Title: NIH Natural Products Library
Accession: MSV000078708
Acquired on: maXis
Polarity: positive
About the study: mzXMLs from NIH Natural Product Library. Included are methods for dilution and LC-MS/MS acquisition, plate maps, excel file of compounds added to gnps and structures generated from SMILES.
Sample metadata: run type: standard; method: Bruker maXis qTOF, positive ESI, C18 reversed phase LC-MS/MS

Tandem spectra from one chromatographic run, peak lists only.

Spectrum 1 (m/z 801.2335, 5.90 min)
s (above 50% of base peak) at m/z 319.1611	369.1352	396.0430	437.1572	462.8626	502.1395	599.1556	604.9865	729.9797	797.8046.

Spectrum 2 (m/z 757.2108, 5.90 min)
s (above 50% of base peak) at m/z 216.1061	271.1560	295.9438	432.8898	446.9573	471.8853	523.2697	526.7720	685.3629	713.3944.

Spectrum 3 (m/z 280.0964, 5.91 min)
s (above 50% of base peak) at m/z 150.0942	224.1271.
m (10-50%) at m/z 110.0961	130.8985	135.0455	151.0915	151.1272	152.1050	194.0816	195.0852.

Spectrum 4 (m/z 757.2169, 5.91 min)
s (above 50% of base peak) at m/z 129.9870	207.0141	214.1185	308.0944	337.1141	371.1671	608.8509.
m (10-50%) at m/z 133.9770	257.8441	556.7139.

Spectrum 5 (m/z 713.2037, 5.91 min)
s (above 50% of base peak) at m/z 117.0903	146.0362	155.0683	230.1127	256.8352	279.1056	324.1802	437.2658	561.1321	641.3721.

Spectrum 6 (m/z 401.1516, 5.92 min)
s (above 50% of base peak) at m/z 174.9393	192.0324	253.0155	256.8862	258.7781	259.1080	263.9617	283.2594	358.1484	390.7144.

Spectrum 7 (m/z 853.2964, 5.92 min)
s (above 50% of base peak) at m/z 343.1595	387.2170	409.1696	437.2908	480.8254	520.8101	525.9827	570.6104	571.1478	685.0615.

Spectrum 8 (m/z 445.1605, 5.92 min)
s (above 50% of base peak) at m/z 201.8747	216.0274	222.9505	227.0764	311.1798	359.6944	363.0731	390.1677	401.1570	416.1316.

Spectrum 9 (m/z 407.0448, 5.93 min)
s (above 50% of base peak) at m/z 189.1315	202.9655	213.0806	215.0724	278.1462	289.0521	296.1511	323.2465	339.8613	366.8268.

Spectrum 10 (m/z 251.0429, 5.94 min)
s (above 50% of base peak) at m/z 133.0664.
m (10-50%) at m/z 98.9773	103.0571	104.0657	105.0691	107.0902	120.9487	136.1537	191.0661	211.1273.

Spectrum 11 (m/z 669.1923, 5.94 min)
s (above 50% of base peak) at m/z 171.0628	255.8512	345.1913	408.1796	467.6855	658.2019.
m (10-50%) at m/z 189.1972	199.0981	286.1023	601.7427.

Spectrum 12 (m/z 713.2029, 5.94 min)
s (above 50% of base peak) at m/z 216.9416	265.1602	271.1734	371.1491	372.1560	373.1780	407.1935	426.1638	511.4069	616.0585.

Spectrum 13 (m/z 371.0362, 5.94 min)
s (above 50% of base peak) at m/z 261.0216	283.2689.
m (10-50%) at m/z 131.0788	150.9745	185.1320	220.2195	220.8284	237.1005	245.2446	324.3280.

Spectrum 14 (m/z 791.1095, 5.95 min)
s (above 50% of base peak) at m/z 407.1844.
m (10-50%) at m/z 275.1866	322.1917	371.1776	408.1927	409.1883	456.1279	537.3928	569.2341	715.6795.

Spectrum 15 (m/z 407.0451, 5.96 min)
s (above 50% of base peak) at m/z 133.0618.
m (10-50%) at m/z 111.1064	119.0476	143.1027	188.8607	191.1065	243.0615	259.7820	261.1150	285.2681.

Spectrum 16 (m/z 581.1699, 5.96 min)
s (above 50% of base peak) at m/z 180.0359	198.1206	199.0976	213.1155	348.1782	357.1370	371.1672	494.3184	510.2689	510.3184.

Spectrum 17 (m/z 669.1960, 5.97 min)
s (above 50% of base peak) at m/z 128.9637	132.0788	171.0655	178.0784	216.1392	273.9302	311.2895	357.1407	432.1920	666.4897.

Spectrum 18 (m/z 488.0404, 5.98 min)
s (above 50% of base peak) at m/z 341.1325.
m (10-50%) at m/z 132.0804	261.1526	273.1493	299.0971	335.1147	342.1356	359.1448	409.1693	420.2172.

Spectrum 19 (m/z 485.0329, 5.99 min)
s (above 50% of base peak) at m/z 132.0793	273.1465.
m (10-50%) at m/z 105.0690	133.0820	187.1468	299.0898	341.1370	353.1203	410.1709	420.2105.

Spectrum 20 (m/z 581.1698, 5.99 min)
s (above 50% of base peak) at m/z 124.1341	127.0358	132.0852	155.0682	187.1408	273.1459	363.1942	369.1775	469.2261	510.1862.

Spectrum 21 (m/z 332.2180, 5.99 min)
s (above 50% of base peak) at m/z 240.2684	241.2632.
m (10-50%) at m/z 159.0089	163.8665	236.9833	279.2218	313.1805.
w (below 10%) at m/z 301.9574.

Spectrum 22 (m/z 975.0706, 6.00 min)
s (above 50% of base peak) at m/z 510.1858.
m (10-50%) at m/z 488.2045	489.2066	511.1858.
w (below 10%) at m/z 184.0723	315.1631	363.0843	512.1392	512.1945	513.2072.

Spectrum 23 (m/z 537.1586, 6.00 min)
s (above 50% of base peak) at m/z 127.0380	171.0654	186.0900	287.1429	304.1488	338.2221	418.1028	464.9033.
m (10-50%) at m/z 251.0501	425.2386.

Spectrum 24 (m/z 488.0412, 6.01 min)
s (above 50% of base peak) at m/z 132.0818	341.1346.
m (10-50%) at m/z 105.0654	161.0633	189.0477	261.1426	317.1049	349.0937	359.1391	391.1547.

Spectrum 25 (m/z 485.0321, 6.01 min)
s (above 50% of base peak) at m/z 132.0798	341.1338.
m (10-50%) at m/z 105.0718	117.0576	273.1489	299.0910	335.1180	419.1783	420.2147	427.1736.

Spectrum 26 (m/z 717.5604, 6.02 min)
s (above 50% of base peak) at m/z 420.2183	488.2038	540.1908.
m (10-50%) at m/z 132.0808	341.1214	490.2159	504.1631	505.1763	522.1840	541.1984.

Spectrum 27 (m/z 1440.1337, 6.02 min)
s (above 50% of base peak) at m/z 510.1871.
m (10-50%) at m/z 488.1878	511.1946	512.1723	751.4346	969.3619	1043.3037.
w (below 10%) at m/z 328.2923	509.9297	802.2462.

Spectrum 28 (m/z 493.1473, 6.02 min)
s (above 50% of base peak) at m/z 117.0620	171.0596	200.7872	205.1595	226.9712	237.9911	282.8417	298.9988	301.0121	344.2698.

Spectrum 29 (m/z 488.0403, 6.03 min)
s (above 50% of base peak) at m/z 419.1792.
m (10-50%) at m/z 130.0686	208.9572	273.1470	317.1067	335.1163	341.1339	359.1311	383.1517	401.1632.

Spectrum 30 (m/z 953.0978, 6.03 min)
s (above 50% of base peak) at m/z 488.2027.
m (10-50%) at m/z 489.2087	537.3987.
w (below 10%) at m/z 200.2407	329.2489	340.2310	420.2259	467.3183	490.2003	715.4325.
